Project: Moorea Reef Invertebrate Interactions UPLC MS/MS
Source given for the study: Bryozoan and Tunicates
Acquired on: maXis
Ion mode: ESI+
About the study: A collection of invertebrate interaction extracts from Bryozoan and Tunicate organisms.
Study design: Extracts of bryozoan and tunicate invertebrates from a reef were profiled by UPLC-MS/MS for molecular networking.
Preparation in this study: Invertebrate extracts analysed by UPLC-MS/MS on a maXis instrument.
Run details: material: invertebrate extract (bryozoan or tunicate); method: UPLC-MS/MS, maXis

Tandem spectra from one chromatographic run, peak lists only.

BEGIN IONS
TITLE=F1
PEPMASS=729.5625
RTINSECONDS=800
676.560 23
627.792 21
587.115 21
575.620 28
575.564 25
575.522 46
574.526 100
574.442 19
556.512 69
379.356 20
369.984 21
274.250 23
261.250 21
257.224 28
184.073 50
157.046 29
156.039 24
123.118 20
END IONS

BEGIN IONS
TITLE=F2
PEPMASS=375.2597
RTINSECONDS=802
359.383 42
354.184 48
352.356 49
340.906 44
328.888 53
321.236 45
309.884 41
292.091 51
264.269 100
263.121 43
250.928 47
220.937 41
196.005 83
186.928 41
166.165 48
154.938 74
136.929 60
134.947 45
END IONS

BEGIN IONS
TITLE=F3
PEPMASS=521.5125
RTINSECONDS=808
507.999 41
498.496 100
480.478 69
479.309 32
471.810 33
468.833 34
460.994 39
458.806 34
451.512 44
444.490 47
443.000 49
382.896 31
357.753 37
357.245 38
296.257 44
289.067 37
210.070 34
200.133 33
END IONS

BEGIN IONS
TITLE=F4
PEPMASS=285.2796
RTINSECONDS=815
278.915 45
263.906 34
260.906 39
251.907 49
244.934 62
234.953 40
232.960 46
226.916 35
225.910 43
216.937 39
204.916 34
198.928 100
176.922 32
144.087 32
136.930 49
134.945 36
116.954 39
50.034 35
END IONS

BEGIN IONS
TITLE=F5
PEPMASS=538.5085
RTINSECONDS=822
510.001 57
504.259 43
499.025 43
498.487 100
489.491 46
480.492 44
464.862 77
462.841 51
452.484 48
451.487 43
449.005 51
443.002 58
441.338 58
406.820 45
395.998 45
366.949 42
360.841 49
358.897 42
END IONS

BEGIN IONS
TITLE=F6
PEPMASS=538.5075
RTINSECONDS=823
507.503 52
499.100 26
498.992 30
498.983 34
498.828 37
498.492 100
490.177 28
480.484 71
479.161 36
468.816 26
464.866 31
451.989 28
451.474 28
447.000 26
404.933 30
389.368 32
364.944 25
357.899 31
END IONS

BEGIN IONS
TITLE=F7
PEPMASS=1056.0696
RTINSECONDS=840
1053.958 20
948.999 35
946.014 20
945.094 30
945.010 23
944.974 38
943.997 100
928.578 49
887.004 68
829.598 52
816.116 34
782.236 57
758.312 45
719.774 20
713.725 53
577.013 5
516.891 38
END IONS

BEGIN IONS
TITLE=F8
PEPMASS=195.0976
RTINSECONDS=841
192.984 31
177.937 37
175.976 36
174.103 40
172.976 42
169.939 34
166.930 34
158.978 31
156.963 100
154.932 31
152.956 30
151.933 45
143.112 43
140.957 36
138.957 56
120.952 37
106.907 31
97.989 35
END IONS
